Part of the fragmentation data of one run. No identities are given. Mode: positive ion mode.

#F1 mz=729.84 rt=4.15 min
HIGH (50-100%): 319.23 / 401.25 / 411.30 / 529.42 / 611.31
MID (15-50%): 412.37 / 519.35 / 530.52 / 612.46 / 711.49
LOW (0-15%): 283.22 / 284.24 / 320.25 / 383.26 / 402.30 / 410.28 / 520.38 / 610.42 / 712.57

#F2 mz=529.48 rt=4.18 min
HIGH (50-100%): 329.44 / 411.25
MID (15-50%): 201.15 / 412.26
LOW (0-15%): 165.05 / 183.18 / 328.23 / 330.39 / 410.32

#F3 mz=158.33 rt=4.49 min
HIGH (50-100%): 113.95
MID (15-50%): 112.89
LOW (0-15%): 73.92 / 74.92 / 98.76 / 111.86 / 114.88 / 131.85

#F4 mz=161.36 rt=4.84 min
HIGH (50-100%): 131.98 / 132.99 / 142.97
MID (15-50%): 59.91 / 84.04 / 115.04 / 144.02
LOW (0-15%): 89.87 / 101.00 / 102.91 / 113.00 / 114.00 / 130.01

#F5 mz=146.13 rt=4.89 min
HIGH (50-100%): 128.04
MID (15-50%): 96.98
LOW (0-15%): 85.97 / 98.04 / 99.07 / 102.93 / 129.97

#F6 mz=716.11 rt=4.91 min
HIGH (50-100%): 319.21 / 397.32 / 401.18 / 515.37 / 597.30
MID (15-50%): 398.29 / 598.38
LOW (0-15%): 283.22 / 284.23 / 315.49 / 320.27 / 396.29 / 402.23 / 484.35 / 516.37 / 519.42 / 520.51 / 596.26 / 697.40

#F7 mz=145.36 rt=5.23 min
HIGH (50-100%): 97.84 / 127.90
MID (15-50%): 96.86 / 98.96 / 100.93 / 101.99
LOW (0-15%): 85.93 / 102.96 / 126.08

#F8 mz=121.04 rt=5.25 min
HIGH (50-100%): 73.99 / 101.98
MID (15-50%): 57.89 / 58.90
LOW (0-15%): 59.91 / 93.09 / 102.96

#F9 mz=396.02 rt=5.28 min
HIGH (50-100%): 379.44 / 380.31
MID (15-50%): 238.19 / 239.18 / 252.20 / 253.21
LOW (0-15%): 120.13 / 134.13 / 161.17 / 162.19 / 175.16 / 219.30 / 222.23 / 224.23 / 232.31 / 233.38 / 240.20 / 254.23 / 308.28 / 336.35 / 362.33 / 363.34 / 377.45 / 378.50 / 381.24

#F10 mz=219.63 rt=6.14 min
HIGH (50-100%): 116.99 / 119.05 / 120.03 / 132.92 / 176.06
MID (15-50%): 102.03 / 160.17
LOW (0-15%): 84.14 / 90.13 / 117.91 / 129.89 / 137.09 / 173.93 / 174.96 / 176.91 / 187.77 / 200.91 / 202.09 / 204.31

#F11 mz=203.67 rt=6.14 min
HIGH (50-100%): 185.05
MID (15-50%): 73.96 / 100.02 / 125.10 / 143.03 / 186.09
LOW (0-15%): 111.23 / 112.96 / 113.91 / 125.92 / 139.99 / 144.00 / 156.95 / 157.95 / 160.04 / 171.04 / 187.05 / 192.00

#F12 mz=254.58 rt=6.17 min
HIGH (50-100%): 194.07 / 195.07 / 237.06
LOW (0-15%): 196.04 / 212.08 / 220.04 / 238.05

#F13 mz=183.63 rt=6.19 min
HIGH (50-100%): 164.95
MID (15-50%): 155.11 / 165.96
LOW (0-15%): 66.83 / 95.05 / 108.90 / 124.98 / 137.09 / 138.09 / 162.59 / 167.03

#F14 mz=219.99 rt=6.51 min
HIGH (50-100%): 119.06 / 175.98
MID (15-50%): 102.00 / 116.94 / 117.92 / 132.92 / 201.02 / 201.94
LOW (0-15%): 120.09 / 149.00 / 160.06 / 160.96

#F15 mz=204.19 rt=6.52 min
HIGH (50-100%): 184.94
MID (15-50%): 73.93 / 143.07 / 186.07
LOW (0-15%): 99.98 / 112.93 / 114.09 / 116.06 / 125.07 / 125.97 / 131.00 / 132.13 / 132.89 / 139.98 / 158.11 / 159.05 / 159.97 / 161.17 / 162.14 / 175.14 / 187.09 / 192.00 / 195.00

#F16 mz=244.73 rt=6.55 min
HIGH (50-100%): 226.97
MID (15-50%): 147.06 / 181.01 / 185.10 / 200.12 / 217.01 / 226.07
LOW (0-15%): 83.96 / 111.98 / 115.00 / 118.09 / 119.95 / 128.97 / 130.03 / 155.97 / 168.00 / 169.04 / 169.93 / 175.14 / 179.92 / 184.29 / 186.15 / 201.23 / 203.27 / 214.18 / 214.95 / 228.13 / 235.65

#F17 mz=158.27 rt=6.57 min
HIGH (50-100%): 112.90 / 113.85
MID (15-50%): 73.94 / 111.89
LOW (0-15%): 72.76 / 74.95 / 96.88 / 98.71 / 114.85 / 131.99

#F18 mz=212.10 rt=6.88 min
HIGH (50-100%): 194.96
MID (15-50%): 177.11 / 183.06 / 193.08 / 194.05
LOW (0-15%): 69.97 / 85.77 / 151.10 / 152.00 / 166.04 / 167.14 / 180.96 / 184.04 / 192.04

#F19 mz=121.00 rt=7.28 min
HIGH (50-100%): 101.85
MID (15-50%): 58.84 / 73.96
LOW (0-15%): 57.86 / 60.02

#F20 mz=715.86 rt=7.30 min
HIGH (50-100%): 319.35 / 397.33 / 597.36
MID (15-50%): 401.27 / 515.40
LOW (0-15%): 283.17 / 284.26 / 315.40 / 320.33 / 398.31 / 402.25 / 516.40 / 519.38 / 598.36 / 697.43

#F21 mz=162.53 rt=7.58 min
HIGH (50-100%): 59.94 / 102.95
MID (15-50%): 101.94 / 116.05 / 118.00 / 141.54 / 143.96 / 144.95 / 150.32
LOW (0-15%): 84.86 / 107.05 / 132.18 / 133.95 / 146.09 / 151.09

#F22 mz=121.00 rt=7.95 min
HIGH (50-100%): 73.89 / 101.90
MID (15-50%): 58.00 / 58.91
LOW (0-15%): 59.95

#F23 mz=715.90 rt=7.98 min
HIGH (50-100%): 319.28 / 397.28 / 401.26 / 515.42 / 597.31
MID (15-50%): 398.27 / 598.31
LOW (0-15%): 283.25 / 315.31 / 320.29 / 383.38 / 402.25 / 516.38 / 519.41 / 596.27 / 697.58

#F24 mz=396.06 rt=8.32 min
HIGH (50-100%): 380.27
MID (15-50%): 238.09 / 239.03 / 253.11 / 254.16 / 381.29
LOW (0-15%): 119.94 / 160.93 / 162.07 / 175.04 / 176.05 / 219.16 / 222.10 / 223.19 / 232.16 / 233.22 / 240.08 / 240.92 / 252.10 / 309.08 / 351.32 / 363.25 / 364.28 / 368.28 / 378.27 / 379.24

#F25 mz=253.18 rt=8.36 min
HIGH (50-100%): 237.11 / 238.11
MID (15-50%): 134.88 / 224.01 / 224.96 / 234.98 / 238.97
LOW (0-15%): 131.12 / 133.02 / 143.83 / 158.99 / 161.35 / 184.90 / 207.14 / 208.17 / 210.15 / 222.08 / 223.10 / 234.10

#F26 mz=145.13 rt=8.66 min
HIGH (50-100%): 97.84
MID (15-50%): 96.91 / 101.91 / 127.92
LOW (0-15%): 85.94 / 100.89 / 126.04

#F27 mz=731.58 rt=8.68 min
HIGH (50-100%): 319.14 / 412.29 / 530.41 / 612.39
MID (15-50%): 320.21 / 401.23 / 402.26 / 411.27 / 413.31 / 519.33 / 520.34 / 529.45 / 611.43 / 613.36 / 712.50
LOW (0-15%): 283.20 / 284.35 / 321.29 / 383.19 / 395.39 / 403.24 / 485.50 / 521.40 / 531.48 / 687.43 / 713.61

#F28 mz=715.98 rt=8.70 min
HIGH (50-100%): 319.21 / 397.26 / 401.23 / 515.34 / 597.31
MID (15-50%): 320.15 / 398.18 / 598.26
LOW (0-15%): 283.25 / 284.12 / 315.21 / 402.23 / 484.48 / 516.30 / 516.81 / 519.36 / 520.31 / 596.40 / 599.47

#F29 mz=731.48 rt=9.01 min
HIGH (50-100%): 319.18 / 320.25 / 401.26 / 412.28 / 530.50 / 612.42
MID (15-50%): 402.31 / 411.26 / 519.35 / 520.36 / 529.32 / 613.43 / 712.66
LOW (0-15%): 282.93 / 321.38 / 388.10 / 395.25 / 403.42 / 413.30 / 485.18 / 521.41 / 531.51 / 532.40 / 611.40 / 614.39 / 687.39 / 713.64 / 714.50

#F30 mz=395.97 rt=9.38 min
HIGH (50-100%): 380.20
MID (15-50%): 239.02 / 253.03
LOW (0-15%): 119.98 / 160.95 / 162.00 / 175.12 / 176.17 / 219.23 / 222.10 / 232.13 / 233.21 / 238.05 / 240.02 / 241.09 / 252.08 / 254.13 / 309.21 / 337.08 / 363.25 / 378.28 / 379.25 / 381.22

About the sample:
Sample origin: Streptomyces coelicolor
Mass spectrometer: LTQ FT
Preparation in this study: nanoDESI-MS directly from colonies on agar; polar and non-polar extraction solvents; LTQ FT instrument.
Material: colony on agar
Treatment: untreated control
Strain: M145
Title: Streptomyces coelicolor vs. bacterial signaling molecules
